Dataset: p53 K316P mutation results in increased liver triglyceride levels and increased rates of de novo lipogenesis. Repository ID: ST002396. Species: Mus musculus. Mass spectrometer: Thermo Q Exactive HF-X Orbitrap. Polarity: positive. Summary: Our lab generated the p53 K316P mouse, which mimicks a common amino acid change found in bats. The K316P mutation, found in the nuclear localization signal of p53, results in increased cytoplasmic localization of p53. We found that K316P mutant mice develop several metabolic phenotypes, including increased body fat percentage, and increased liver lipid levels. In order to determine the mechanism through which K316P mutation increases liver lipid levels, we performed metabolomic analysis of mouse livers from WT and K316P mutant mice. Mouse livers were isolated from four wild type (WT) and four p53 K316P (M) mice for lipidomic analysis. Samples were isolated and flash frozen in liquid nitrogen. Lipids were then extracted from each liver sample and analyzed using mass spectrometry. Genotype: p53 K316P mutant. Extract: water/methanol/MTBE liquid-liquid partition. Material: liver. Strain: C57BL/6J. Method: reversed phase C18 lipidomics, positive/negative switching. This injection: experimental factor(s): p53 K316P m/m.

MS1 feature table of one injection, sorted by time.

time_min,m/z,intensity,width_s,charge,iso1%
15.97,1066.9742,5.0e6,8,1,75
15.97,1193.1150,3.3e6,7,1,88
15.97,1455.2570,1.2e6,15,1,65
15.97,1834.9989,7.8e5,5,-,-
15.97,924.7482,7.4e5,8,-,-
15.97,1834.4965,7.4e5,5,-,-
16.00,993.8841,1.4e7,8,1,68
16.00,1009.8579,4.9e6,8,1,63
16.00,1073.0231,4.8e6,8,1,70
16.00,1019.8997,4.2e6,11,1,59
16.00,1059.0070,4.2e6,11,1,79
16.00,1161.0696,3.4e6,30,1,73
16.00,1187.0868,2.9e6,38,1,88
16.00,1099.0388,1.2e6,10,1,86
16.00,633.6180,1.1e6,7,-,-
16.00,617.5138,9.4e5,111,-,-
16.00,1682.2447,8.6e5,9,-,-
16.00,697.6504,8.1e5,5,-,-
16.00,358.3683,7.8e5,107,-,-
16.00,998.9216,7.6e5,5,-,-
16.00,886.6175,7.4e5,21,-,-
16.00,290.2692,7.2e5,110,-,-
16.00,838.7859,7.1e5,54,-,-
16.02,967.8679,1.5e7,8,1,67
16.02,717.6763,6.6e6,10,1,45
16.02,1032.9902,5.0e6,8,1,56
16.02,983.8407,4.7e6,7,1,64
16.02,1047.0070,4.5e6,7,1,81
16.02,944.8629,1.7e6,53,1,65
16.02,1035.8698,1.4e6,11,1,66
16.02,954.8941,1.0e6,5,-,-
16.02,1086.0260,8.4e5,15,-,-
16.02,812.5478,7.8e5,64,-,-
16.04,936.8970,3.4e7,7,1,67
16.04,715.6611,7.5e6,15,1,51
16.04,941.8524,3.6e6,7,1,84
16.04,1165.0824,1.8e6,7,1,103
16.04,1020.9890,1.6e6,6,-,-
16.04,1092.9892,1.6e6,8,1,72
16.04,1507.2859,1.5e6,17,1,88
16.04,1006.9758,1.4e6,6,-,-
16.04,326.3784,1.4e6,140,-,-
16.04,1533.3038,8.8e5,5,-,-
16.04,411.3474,8.4e5,110,-,-
16.04,1239.1179,7.8e5,8,-,-
16.04,280.0975,7.5e5,11,-,-
16.06,1178.1009,1.5e7,7,1,92
16.06,1200.0816,5.7e6,7,1,98
16.06,1216.0558,5.4e6,7,1,97
16.06,1529.4518,1.7e6,15,1,119
16.06,1482.2774,1.6e6,14,1,52
16.06,1213.1051,1.4e6,16,1,100
16.06,795.7282,9.3e5,58,-,-
16.06,919.8512,6.9e5,35,-,-
16.09,365.1059,2.9e6,136,-,-
16.09,1319.0925,1.7e6,7,1,95
16.09,607.6035,1.6e6,8,-,-
16.09,329.1678,1.5e6,16,-,-
16.09,904.6935,7.1e5,100,-,-
16.09,782.7254,6.8e5,16,-,-
16.09,948.7205,5.8e5,10,-,-
16.11,589.5929,2.7e6,12,1,49
16.11,888.8761,2.5e6,11,1,71
16.11,1281.0748,2.2e6,8,1,118
16.11,1054.9754,2.1e6,10,1,75
16.11,1293.0775,1.8e6,7,1,85
16.11,893.8331,8.5e5,11,-,-
16.11,1548.3443,8.3e5,7,-,-
16.11,310.3106,6.6e5,97,-,-
16.11,832.5858,6.4e5,78,-,-
16.11,538.4920,6.3e5,12,-,-
16.13,791.6712,4.9e6,11,1,59
16.13,862.8600,4.4e6,11,1,67
16.13,535.4315,1.5e6,11,-,-
16.13,1157.0444,1.4e6,8,1,87
16.13,1131.0263,8.8e5,11,-,-
16.13,630.6190,7.7e5,109,-,-
16.13,868.8541,7.3e5,10,-,-
16.16,673.6502,4.9e6,8,1,50
16.16,946.9212,4.4e6,10,1,70
16.16,1028.9599,4.1e6,12,1,74
16.16,563.5772,3.2e6,14,1,42
16.16,1359.2385,1.6e6,11,1,97
16.16,951.8717,1.6e6,7,-,-
16.16,1080.9919,1.6e6,7,1,86
16.16,339.3454,1.5e6,129,-,-
16.16,1595.4970,1.3e6,15,1,125
16.16,646.6227,9.1e5,10,-,-
16.16,1435.2704,7.2e5,5,1,110
16.16,867.8174,7.1e5,7,-,-
16.16,563.5408,6.3e5,11,-,-
16.16,738.6610,6.2e5,82,-,-
16.16,729.6770,5.8e5,5,-,-
16.16,789.6165,5.5e5,11,-,-
16.18,1002.9440,1.4e7,10,1,73
16.18,703.6609,5.4e6,8,1,46
16.18,1092.9700,4.2e6,8,1,88
16.18,1075.9430,3.4e6,7,1,74
16.18,1385.2528,2.7e6,11,1,93
16.18,836.8436,2.1e6,8,1,77
16.18,1411.2720,1.6e6,11,1,101
16.18,972.9396,1.5e6,11,1,64
16.18,1007.8982,1.3e6,8,1,75
16.18,591.6079,1.0e6,11,-,-
16.18,312.3626,9.8e5,114,-,-
16.18,1913.5417,6.9e5,7,2,166
16.18,783.7262,6.7e5,10,-,-
16.18,1036.7737,6.7e5,92,-,-
16.18,415.2122,6.4e5,25,-,-
16.20,976.9278,1.8e7,8,1,68
16.20,647.6345,1.3e7,8,1,50
16.20,793.6859,1.2e7,8,1,58
16.20,1151.0484,1.2e7,7,1,79
16.20,1071.9097,1.1e7,7,1,81
16.20,1137.0328,9.3e6,7,1,79
16.20,619.6032,4.3e6,10,1,47
16.20,677.6445,4.2e6,10,1,55
16.20,537.4468,2.9e6,8,1,46
16.20,1087.8828,2.7e6,7,1,74
16.20,675.6643,1.8e6,11,-,-
16.20,981.8807,1.7e6,8,1,94
16.20,1805.6537,1.1e6,60,-,-
16.20,1177.0620,8.8e5,5,-,-
16.20,1801.2401,6.5e5,86,-,-
16.20,1452.9973,4.9e5,12,-,-
16.23,950.9118,6.0e6,10,1,56
16.23,920.9029,5.5e6,8,1,71
16.23,925.8578,2.7e6,8,1,46
16.23,1119.0049,1.3e6,8,1,79
16.23,603.6077,9.3e5,8,-,-
16.23,1870.5053,8.8e5,11,1,119
16.25,621.6188,1.3e7,7,1,45
16.25,1090.9559,2.3e6,8,1,81
16.25,876.8779,1.7e6,8,-,-
16.25,577.5910,1.7e6,10,1,32
16.25,1047.9218,1.3e6,13,1,82
16.25,1271.0908,1.2e6,13,1,94
16.25,1065.9417,1.1e6,8,-,-
16.25,1872.0061,9.2e5,8,1,68
16.25,819.7808,8.6e5,6,-,-
16.27,593.5874,4.2e6,8,1,40
16.27,894.8885,2.6e6,7,1,61
16.27,743.6914,1.7e6,15,1,55
16.27,1245.0746,1.5e6,7,1,88
16.27,899.8415,1.3e6,6,-,-
16.27,850.8597,1.0e6,11,-,-
16.30,771.7228,1.7e6,8,-,-
16.30,951.8219,7.7e5,57,-,-
16.30,892.7403,5.4e5,76,-,-
16.30,734.5697,5.3e5,84,-,-
16.32,1042.9753,1.1e7,13,1,75
16.32,1068.9936,1.0e7,7,1,79
16.32,769.7094,2.5e6,11,1,40
16.32,1191.1034,1.7e6,8,1,91
16.32,1216.1239,8.3e5,11,1,121
16.32,1510.3058,6.9e5,8,-,-
16.34,1095.0067,1.1e7,8,1,83
16.34,797.7398,3.1e6,8,1,47
16.34,1569.4814,3.0e6,17,1,124
16.34,745.7072,1.5e6,10,1,44
16.34,886.6171,8.6e5,82,-,-
16.34,1241.1359,8.0e5,10,1,80
16.34,241.2357,7.1e5,89,-,-
16.34,1190.1094,6.7e5,6,-,-
16.36,1016.9593,2.4e7,10,1,71
16.36,717.6764,7.9e6,8,1,55
16.36,1021.9138,2.1e6,11,1,75
16.36,1145.0204,1.1e6,8,1,65
16.36,1037.8863,8.4e5,7,-,-
16.36,1061.0179,8.3e5,6,-,-
16.36,1101.0525,7.6e5,7,1,95
16.36,1484.2914,7.1e5,6,-,-
16.36,792.7084,6.9e5,78,-,-
16.36,948.7208,5.4e5,8,-,-
16.36,497.4489,5.1e5,11,-,-
16.36,947.7911,4.7e5,13,-,-
16.39,691.6603,8.1e6,7,1,50
16.39,1261.1736,6.3e6,7,1,97
16.39,995.8988,3.2e6,8,1,72
16.39,1226.1329,2.2e6,7,1,105
16.39,1277.1669,2.0e6,7,1,105
16.39,1075.0365,1.1e6,6,1,76
16.39,1011.8712,1.0e6,6,1,67
16.39,1243.1595,1.0e6,6,1,101
16.39,1267.1348,9.7e5,6,-,-
16.39,1215.1160,9.2e5,33,-,-
16.39,998.9536,7.2e5,6,-,-
16.39,661.6499,5.6e5,6,-,-
16.41,964.9277,9.9e6,8,1,67
16.41,1121.0225,2.5e6,17,1,88
16.41,1171.0375,1.5e6,7,1,71
16.41,969.8782,1.0e6,14,-,-
16.41,1683.2449,6.3e5,81,-,-
16.44,1283.0940,2.0e6,8,-,-
16.44,1321.1074,1.0e6,10,1,99
16.44,635.6336,7.8e5,7,-,-
16.46,1295.0932,1.7e6,6,1,101
16.46,767.6971,4.7e5,6,-,-
16.48,1083.0073,4.6e6,7,1,68
16.48,1413.2862,1.1e6,14,1,84
